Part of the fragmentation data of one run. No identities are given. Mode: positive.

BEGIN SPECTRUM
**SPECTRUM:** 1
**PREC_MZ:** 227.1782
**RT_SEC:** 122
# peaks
100.114 ... 331
114.089 ... 299
115.098 ... 364
139.038 ... 182
143.008 ... 292
145.966 ... 318
151.075 ... 208
165.034 ... 403
170.087 ... 331
186.965 ... 305
192.930 ... 156
198.951 ... 338
202.091 ... 214
203.059 ... 331
208.170 ... 221
209.155 ... 214
211.116 ... 182
227.175 ... 1000
END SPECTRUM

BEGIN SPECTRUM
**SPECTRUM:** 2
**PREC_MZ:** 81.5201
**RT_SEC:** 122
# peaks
79.018 ... 1000
END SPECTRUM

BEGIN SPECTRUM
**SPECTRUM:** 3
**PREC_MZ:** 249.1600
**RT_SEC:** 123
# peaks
75.029 ... 81
86.107 ... 42
109.108 ... 81
117.108 ... 74
135.051 ... 196
136.053 ... 81
136.073 ... 138
145.109 ... 90
150.133 ... 92
159.127 ... 55
163.052 ... 87
168.919 ... 73
170.059 ... 80
175.807 ... 62
184.107 ... 64
184.969 ... 57
187.027 ... 96
190.913 ... 50
191.025 ... 85
198.962 ... 71
206.100 ... 73
209.101 ... 81
213.986 ... 83
225.158 ... 69
226.000 ... 62
228.838 ... 74
229.256 ... 30
230.139 ... 96
233.048 ... 74
241.003 ... 76
243.116 ... 89
249.157 ... 1000
END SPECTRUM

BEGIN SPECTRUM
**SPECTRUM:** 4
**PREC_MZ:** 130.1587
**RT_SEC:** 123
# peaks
113.065 ... 235
118.012 ... 383
127.016 ... 383
130.158 ... 1000
END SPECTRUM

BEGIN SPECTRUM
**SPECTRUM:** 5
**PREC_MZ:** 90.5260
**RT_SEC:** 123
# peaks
88.023 ... 1000
90.525 ... 551
END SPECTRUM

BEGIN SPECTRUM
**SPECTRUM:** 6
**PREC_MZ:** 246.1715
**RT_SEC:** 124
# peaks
85.026 ... 148
86.094 ... 159
135.052 ... 107
135.082 ... 145
136.073 ... 117
163.003 ... 179
163.029 ... 124
183.096 ... 186
184.182 ... 152
188.065 ... 124
189.130 ... 41
190.050 ... 103
199.111 ... 135
203.017 ... 90
203.116 ... 128
213.103 ... 155
222.940 ... 135
226.739 ... 21
226.949 ... 86
231.054 ... 169
246.172 ... 1000
END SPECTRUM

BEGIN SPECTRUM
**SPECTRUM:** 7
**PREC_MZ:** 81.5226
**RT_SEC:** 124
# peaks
79.017 ... 1000
79.637 ... 246
END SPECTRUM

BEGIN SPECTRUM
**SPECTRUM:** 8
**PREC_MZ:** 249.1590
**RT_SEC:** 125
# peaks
78.947 ... 93
120.080 ... 91
135.054 ... 97
136.074 ... 103
149.065 ... 101
154.077 ... 93
167.043 ... 61
170.970 ... 72
176.906 ... 63
184.083 ... 105
184.120 ... 93
185.074 ... 69
189.141 ... 82
204.988 ... 101
207.052 ... 59
207.101 ... 93
209.043 ... 105
210.013 ... 63
214.950 ... 91
224.019 ... 13
228.110 ... 120
229.081 ... 82
232.074 ... 76
235.087 ... 82
237.128 ... 156
239.098 ... 78
239.960 ... 137
240.151 ... 99
247.170 ... 107
249.158 ... 1000
END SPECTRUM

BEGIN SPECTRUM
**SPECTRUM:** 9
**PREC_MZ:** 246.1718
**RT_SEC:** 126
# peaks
75.973 ... 85
85.027 ... 153
86.094 ... 266
115.083 ... 88
125.060 ... 153
135.004 ... 119
135.051 ... 169
136.029 ... 147
136.073 ... 144
148.100 ... 169
163.011 ... 119
187.099 ... 138
191.086 ... 136
206.843 ... 102
209.086 ... 133
216.142 ... 172
223.014 ... 104
224.782 ... 45
224.833 ... 56
228.795 ... 121
246.172 ... 1000
END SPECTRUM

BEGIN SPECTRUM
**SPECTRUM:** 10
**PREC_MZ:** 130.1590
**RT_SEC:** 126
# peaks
89.042 ... 139
115.998 ... 154
126.954 ... 161
127.013 ... 238
130.157 ... 1000
END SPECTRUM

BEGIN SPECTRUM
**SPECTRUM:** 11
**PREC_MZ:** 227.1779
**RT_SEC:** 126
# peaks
90.976 ... 124
100.114 ... 286
123.076 ... 115
131.167 ... 150
133.063 ... 80
144.975 ... 89
161.969 ... 47
162.976 ... 106
163.092 ... 97
166.070 ... 156
167.051 ... 145
169.087 ... 124
173.028 ... 145
174.021 ... 53
175.022 ... 162
181.174 ... 100
182.091 ... 121
186.957 ... 118
193.098 ... 115
194.946 ... 165
209.165 ... 221
212.039 ... 130
215.050 ... 198
219.135 ... 106
227.175 ... 1000
END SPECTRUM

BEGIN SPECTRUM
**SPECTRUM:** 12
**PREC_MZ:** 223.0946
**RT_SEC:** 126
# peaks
85.965 ... 144
95.085 ... 187
97.967 ... 152
135.054 ... 132
141.959 ... 163
141.985 ... 206
148.068 ... 175
159.966 ... 93
161.196 ... 105
162.938 ... 105
172.077 ... 183
178.998 ... 125
179.116 ... 249
182.981 ... 140
184.058 ... 230
188.975 ... 183
192.057 ... 163
194.003 ... 198
195.082 ... 195
198.956 ... 245
202.054 ... 183
202.105 ... 191
202.949 ... 191
209.103 ... 261
210.160 ... 222
213.100 ... 148
216.124 ... 163
216.973 ... 132
217.970 ... 195
219.099 ... 214
221.073 ... 175
223.095 ... 1000
END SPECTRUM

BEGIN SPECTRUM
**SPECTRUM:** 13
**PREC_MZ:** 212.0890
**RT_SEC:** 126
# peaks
78.968 ... 520
105.033 ... 362
126.990 ... 378
133.975 ... 417
143.992 ... 331
149.067 ... 299
156.817 ... 283
162.013 ... 551
167.015 ... 339
170.048 ... 157
187.986 ... 307
191.067 ... 386
193.087 ... 433
195.096 ... 465
199.055 ... 449
212.088 ... 1000
END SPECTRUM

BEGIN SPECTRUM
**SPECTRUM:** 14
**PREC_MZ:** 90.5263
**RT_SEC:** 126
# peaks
79.019 ... 1000
87.894 ... 297
88.023 ... 554
88.274 ... 128
88.519 ... 291
88.804 ... 74
90.525 ... 439
END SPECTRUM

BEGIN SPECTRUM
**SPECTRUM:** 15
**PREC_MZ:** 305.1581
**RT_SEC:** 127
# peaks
85.104 ... 86
103.035 ... 90
113.059 ... 86
120.098 ... 64
137.061 ... 119
137.078 ... 70
138.062 ... 55
160.989 ... 86
184.040 ... 88
193.076 ... 82
195.057 ... 86
195.101 ... 53
199.103 ... 80
214.117 ... 64
221.067 ... 53
236.027 ... 88
240.191 ... 103
240.938 ... 109
242.729 ... 96
253.033 ... 133
258.137 ... 49
264.975 ... 74
265.122 ... 90
268.063 ... 101
269.040 ... 80
277.039 ... 94
281.910 ... 57
282.054 ... 82
285.112 ... 119
286.138 ... 72
286.925 ... 86
287.103 ... 76
299.109 ... 74
299.921 ... 94
303.157 ... 68
305.154 ... 1000
END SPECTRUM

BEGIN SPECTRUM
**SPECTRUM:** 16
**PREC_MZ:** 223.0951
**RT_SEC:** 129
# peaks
86.098 ... 393
100.936 ... 411
141.962 ... 393
149.026 ... 241
159.951 ... 134
159.971 ... 527
161.105 ... 366
162.935 ... 322
180.105 ... 455
182.975 ... 259
182.994 ... 286
198.960 ... 339
205.077 ... 447
205.128 ... 402
216.964 ... 402
223.092 ... 1000
END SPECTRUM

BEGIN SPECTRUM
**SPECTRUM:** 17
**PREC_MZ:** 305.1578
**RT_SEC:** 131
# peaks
84.956 ... 156
98.099 ... 239
100.922 ... 209
113.078 ... 335
118.083 ... 217
131.047 ... 152
137.131 ... 196
151.981 ... 191
164.074 ... 217
188.890 ... 213
198.083 ... 191
214.176 ... 100
224.026 ... 130
235.044 ... 165
245.089 ... 204
249.795 ... 209
253.002 ... 70
256.911 ... 174
276.083 ... 83
277.075 ... 156
278.073 ... 135
281.920 ... 143
286.154 ... 170
287.083 ... 135
288.916 ... 148
303.140 ... 235
303.185 ... 174
305.158 ... 1000
END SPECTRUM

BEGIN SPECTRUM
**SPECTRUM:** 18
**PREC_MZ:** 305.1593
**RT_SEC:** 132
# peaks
137.058 ... 92
146.067 ... 92
166.085 ... 55
187.134 ... 113
195.113 ... 99
196.122 ... 65
205.097 ... 74
215.855 ... 57
218.073 ... 118
231.103 ... 82
235.044 ... 86
261.037 ... 105
261.146 ... 78
262.991 ... 88
280.077 ... 84
281.920 ... 63
282.953 ... 67
286.160 ... 67
287.107 ... 84
288.983 ... 76
293.716 ... 76
294.179 ... 67
305.156 ... 1000
END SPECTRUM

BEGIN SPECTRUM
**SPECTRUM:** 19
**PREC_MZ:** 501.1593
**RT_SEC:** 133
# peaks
160.059 ... 308
171.041 ... 172
184.042 ... 242
201.075 ... 242
212.094 ... 232
219.114 ... 177
231.106 ... 136
239.095 ... 263
253.923 ... 131
289.938 ... 237
292.089 ... 288
302.102 ... 207
322.845 ... 197
329.237 ... 192
336.874 ... 141
342.880 ... 192
343.234 ... 242
363.097 ... 151
377.174 ... 212
384.923 ... 172
391.195 ... 263
392.073 ... 167
403.901 ... 182
404.120 ... 167
404.656 ... 227
417.061 ... 167
439.257 ... 212
441.515 ... 293
456.276 ... 131
457.100 ... 182
480.887 ... 242
485.210 ... 202
489.733 ... 157
498.757 ... 162
499.253 ... 258
501.156 ... 1000
END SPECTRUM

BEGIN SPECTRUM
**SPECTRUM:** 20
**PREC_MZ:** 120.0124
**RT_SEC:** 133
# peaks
78.980 ... 351
96.997 ... 438
97.011 ... 500
102.010 ... 368
106.032 ... 509
115.007 ... 307
120.013 ... 1000
END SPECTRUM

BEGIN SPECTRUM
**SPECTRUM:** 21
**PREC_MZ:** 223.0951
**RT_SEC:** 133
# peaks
97.977 ... 1000
113.962 ... 603
127.901 ... 82
159.119 ... 521
179.023 ... 658
180.947 ... 685
181.081 ... 575
198.976 ... 617
201.044 ... 562
207.135 ... 562
208.032 ... 274
216.973 ... 521
218.999 ... 288
219.217 ... 206
END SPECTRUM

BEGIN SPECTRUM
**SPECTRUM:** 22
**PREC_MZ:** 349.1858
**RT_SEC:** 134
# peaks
96.125 ... 251
112.048 ... 206
117.070 ... 246
125.067 ... 354
136.073 ... 274
153.087 ... 189
168.979 ... 154
171.080 ... 229
176.082 ... 177
178.141 ... 120
185.084 ... 777
199.251 ... 97
203.079 ... 263
207.064 ... 251
229.054 ... 194
231.133 ... 211
237.027 ... 166
237.113 ... 200
259.900 ... 223
260.125 ... 251
263.142 ... 149
265.121 ... 286
283.147 ... 274
285.095 ... 166
288.152 ... 160
312.133 ... 160
327.162 ... 143
333.143 ... 160
335.135 ... 114
342.832 ... 246
346.092 ... 171
346.925 ... 263
347.143 ... 240
347.169 ... 229
347.210 ... 103
349.186 ... 1000
END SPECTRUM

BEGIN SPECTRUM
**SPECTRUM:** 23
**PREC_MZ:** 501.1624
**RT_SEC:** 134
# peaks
86.094 ... 817
133.056 ... 617
136.134 ... 400
225.110 ... 700
245.064 ... 700
273.012 ... 600
280.120 ... 233
280.749 ... 567
294.169 ... 600
341.129 ... 750
342.159 ... 533
344.406 ... 300
348.044 ... 533
375.445 ... 484
377.846 ... 450
379.689 ... 900
412.831 ... 433
416.707 ... 883
420.940 ... 850
422.112 ... 283
430.176 ... 667
432.799 ... 384
470.265 ... 634
480.150 ... 700
483.223 ... 750
487.473 ... 567
498.713 ... 283
499.255 ... 1000
499.575 ... 283
END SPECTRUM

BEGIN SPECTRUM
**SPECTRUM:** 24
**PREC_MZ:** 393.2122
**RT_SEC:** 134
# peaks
120.085 ... 346
144.121 ... 263
149.024 ... 237
180.089 ... 224
196.100 ... 205
200.100 ... 77
203.096 ... 295
218.056 ... 269
220.048 ... 340
222.050 ... 308
223.113 ... 256
234.066 ... 83
246.127 ... 276
252.139 ... 256
257.096 ... 109
271.998 ... 135
277.158 ... 244
301.867 ... 70
301.964 ... 147
313.244 ... 51
326.199 ... 276
330.245 ... 90
336.039 ... 321
350.669 ... 237
364.444 ... 244
367.362 ... 212
367.964 ... 276
370.211 ... 103
373.075 ... 244
373.859 ... 321
384.665 ... 263
387.178 ... 244
389.384 ... 96
390.712 ... 282
391.195 ... 135
393.208 ... 1000
END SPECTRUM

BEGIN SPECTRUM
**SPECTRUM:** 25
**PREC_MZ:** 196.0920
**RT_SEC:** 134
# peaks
106.022 ... 448
124.108 ... 448
135.059 ... 483
136.076 ... 586
138.066 ... 1000
138.954 ... 689
139.059 ... 724
141.043 ... 701
141.138 ... 529
156.961 ... 724
174.974 ... 598
196.094 ... 540
END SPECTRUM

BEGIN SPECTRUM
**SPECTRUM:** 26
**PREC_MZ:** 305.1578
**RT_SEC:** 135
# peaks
85.051 ... 53
128.068 ... 42
129.103 ... 46
137.059 ... 68
139.062 ... 48
150.089 ... 75
159.094 ... 55
170.129 ... 69
173.125 ... 43
175.091 ... 58
181.070 ... 60
184.010 ... 49
185.045 ... 71
190.193 ... 75
193.092 ... 50
197.059 ... 46
211.203 ... 60
228.074 ... 47
230.058 ... 43
238.143 ... 50
258.178 ... 51
259.067 ... 52
259.112 ... 47
265.049 ... 42
267.117 ... 51
268.066 ... 52
268.176 ... 59
272.066 ... 56
281.026 ... 51
282.906 ... 61
284.058 ... 63
285.175 ... 56
290.686 ... 86
296.730 ... 58
301.152 ... 48
305.158 ... 1000
END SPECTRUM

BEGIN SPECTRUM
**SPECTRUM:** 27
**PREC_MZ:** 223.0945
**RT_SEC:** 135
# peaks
97.973 ... 379
141.954 ... 179
141.976 ... 283
165.095 ... 372
182.959 ... 207
188.977 ... 145
205.105 ... 262
207.075 ... 241
207.104 ... 110
214.910 ... 228
216.973 ... 221
223.096 ... 1000
END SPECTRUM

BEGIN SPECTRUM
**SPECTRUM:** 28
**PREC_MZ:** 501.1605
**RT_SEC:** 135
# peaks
211.020 ... 158
212.079 ... 220
242.989 ... 181
265.140 ... 158
284.138 ... 158
308.971 ... 305
317.071 ... 192
319.054 ... 232
341.140 ... 277
347.332 ... 68
349.006 ... 107
364.975 ... 164
388.051 ... 96
391.089 ... 203
404.928 ... 249
407.052 ... 203
407.149 ... 322
417.999 ... 226
422.934 ... 418
429.945 ... 107
442.180 ... 220
444.537 ... 271
451.724 ... 311
453.222 ... 209
455.176 ... 192
460.069 ... 254
466.077 ... 73
477.247 ... 226
487.249 ... 260
488.743 ... 305
498.273 ... 203
498.792 ... 243
501.154 ... 1000
END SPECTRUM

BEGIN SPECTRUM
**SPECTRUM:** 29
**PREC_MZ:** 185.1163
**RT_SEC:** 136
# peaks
90.974 ... 306
101.948 ... 245
114.962 ... 224
115.036 ... 218
115.092 ... 272
118.943 ... 320
128.949 ... 292
133.143 ... 41
142.966 ... 238
145.104 ... 272
153.062 ... 408
160.968 ... 374
161.977 ... 306
163.123 ... 204
166.101 ... 231
169.064 ... 272
169.085 ... 347
169.121 ... 238
174.113 ... 197
181.941 ... 292
185.116 ... 1000
END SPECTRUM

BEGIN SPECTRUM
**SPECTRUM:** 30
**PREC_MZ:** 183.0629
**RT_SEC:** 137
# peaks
95.083 ... 449
97.964 ... 326
113.968 ... 384
123.047 ... 94
125.981 ... 341
140.110 ... 297
140.963 ... 370
141.961 ... 254
141.985 ... 355
142.977 ... 297
148.085 ... 297
150.050 ... 486
154.057 ... 217
159.966 ... 290
161.860 ... 94
165.052 ... 239
165.092 ... 341
171.871 ... 174
174.105 ... 384
177.979 ... 297
180.068 ... 471
183.063 ... 1000
END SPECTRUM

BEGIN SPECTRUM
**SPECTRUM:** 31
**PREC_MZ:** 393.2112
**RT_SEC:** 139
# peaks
86.102 ... 150
129.064 ... 172
146.035 ... 249
154.057 ... 150
155.068 ... 172
171.100 ... 155
213.129 ... 163
215.082 ... 94
225.116 ... 150
234.091 ... 288
252.771 ... 99
255.161 ... 73
276.937 ... 155
281.126 ... 219
282.127 ... 137
285.132 ... 129
295.204 ... 210
303.074 ... 262
309.038 ... 137
324.129 ... 112
329.158 ... 253
345.248 ... 202
351.067 ... 185
353.901 ... 99
358.168 ... 146
371.172 ... 275
375.257 ... 133
377.201 ... 82
383.130 ... 137
387.158 ... 262
391.211 ... 163
393.207 ... 1000
END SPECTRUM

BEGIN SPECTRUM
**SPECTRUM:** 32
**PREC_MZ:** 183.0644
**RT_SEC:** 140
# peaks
95.085 ... 271
97.064 ... 329
97.975 ... 212
109.104 ... 141
126.003 ... 341
127.888 ... 94
139.029 ... 124
140.947 ... 188
141.959 ... 312
143.995 ... 224
156.133 ... 265
159.965 ... 412
162.000 ... 206
165.087 ... 259
183.064 ... 1000
END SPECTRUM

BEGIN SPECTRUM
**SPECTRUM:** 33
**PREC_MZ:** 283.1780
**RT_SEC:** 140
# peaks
121.082 ... 507
133.088 ... 768
152.953 ... 492
158.994 ... 507
167.045 ... 666
171.100 ... 753
174.053 ... 898
177.001 ... 507
178.117 ... 637
207.009 ... 652
214.965 ... 507
222.186 ... 652
229.075 ... 507
232.966 ... 521
238.121 ... 637
241.111 ... 333
243.129 ... 507
243.160 ... 492
243.222 ... 478
255.078 ... 1000
261.091 ... 565
263.042 ... 391
265.111 ... 681
267.129 ... 521
269.102 ... 637
271.073 ... 507
272.138 ... 753
280.063 ... 594
281.130 ... 464
END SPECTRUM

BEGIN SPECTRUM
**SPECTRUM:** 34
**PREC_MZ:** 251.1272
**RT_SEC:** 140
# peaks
110.975 ... 328
120.095 ... 73
129.064 ... 248
165.108 ... 299
181.049 ... 299
189.136 ... 299
204.943 ... 336
234.937 ... 285
241.098 ... 277
251.126 ... 1000
END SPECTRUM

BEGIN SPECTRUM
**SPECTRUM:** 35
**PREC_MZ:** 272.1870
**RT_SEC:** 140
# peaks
99.082 ... 347
116.073 ... 279
123.113 ... 313
125.098 ... 313
133.053 ... 245
143.172 ... 41
146.960 ... 272
175.083 ... 306
176.132 ... 272
186.892 ... 292
211.981 ... 259
217.800 ... 204
222.071 ... 82
230.227 ... 299
231.045 ... 408
235.132 ... 313
236.097 ... 184
239.144 ... 408
248.066 ... 116
253.106 ... 340
254.132 ... 333
254.916 ... 252
258.018 ... 156
272.183 ... 1000
END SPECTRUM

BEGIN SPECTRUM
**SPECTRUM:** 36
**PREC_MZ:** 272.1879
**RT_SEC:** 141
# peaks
77.083 ... 113
109.847 ... 163
128.107 ... 186
139.073 ... 172
154.999 ... 271
158.960 ... 240
171.112 ... 240
185.004 ... 172
185.104 ... 204
189.235 ... 54
198.192 ... 186
209.167 ... 186
222.018 ... 177
225.068 ... 149
237.116 ... 267
240.747 ... 190
241.132 ... 217
251.041 ... 195
251.072 ... 267
253.999 ... 145
255.180 ... 262
272.186 ... 1000
END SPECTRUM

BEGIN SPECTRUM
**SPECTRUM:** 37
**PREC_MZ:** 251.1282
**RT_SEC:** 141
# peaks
95.083 ... 176
111.113 ... 172
169.015 ... 167
180.073 ... 94
185.009 ... 142
186.128 ... 107
198.931 ... 155
202.052 ... 219
205.048 ... 176
208.072 ... 112
219.939 ... 292
234.948 ... 189
247.236 ... 210
251.126 ... 1000
END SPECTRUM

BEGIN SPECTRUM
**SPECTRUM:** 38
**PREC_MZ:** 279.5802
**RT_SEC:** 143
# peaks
102.010 ... 348
107.090 ... 225
115.047 ... 210
123.113 ... 196
129.098 ... 275
134.976 ... 297
158.996 ... 326
160.994 ... 225
166.132 ... 304
189.990 ... 290
199.996 ... 43
202.086 ... 312
210.088 ... 283
211.055 ... 471
213.986 ... 116
217.035 ... 275
218.987 ... 297
222.184 ... 239
226.955 ... 210
236.932 ... 370
259.064 ... 674
261.037 ... 246
268.071 ... 1000
277.083 ... 377
277.288 ... 72
277.977 ... 152
END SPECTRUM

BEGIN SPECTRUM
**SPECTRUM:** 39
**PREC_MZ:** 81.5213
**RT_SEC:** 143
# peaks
78.865 ... 793
79.016 ... 1000
79.028 ... 1000
END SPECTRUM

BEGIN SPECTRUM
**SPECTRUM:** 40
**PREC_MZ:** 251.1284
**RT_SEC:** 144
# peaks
86.100 ... 373
127.075 ... 207
129.114 ... 331
134.944 ... 278
135.008 ... 272
136.120 ... 231
153.054 ... 290
157.108 ... 249
191.078 ... 177
193.076 ... 35
194.086 ... 231
196.086 ... 183
201.123 ... 296
203.933 ... 237
204.943 ... 166
227.954 ... 296
229.042 ... 331
251.125 ... 1000
END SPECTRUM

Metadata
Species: Homo sapiens
Acquired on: maXis
Sample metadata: clinical group: healthy; material: hand skin swab; method: C18 reverse phase, ESI positive, maXis; extract: ethanol-water (1:1)
Study: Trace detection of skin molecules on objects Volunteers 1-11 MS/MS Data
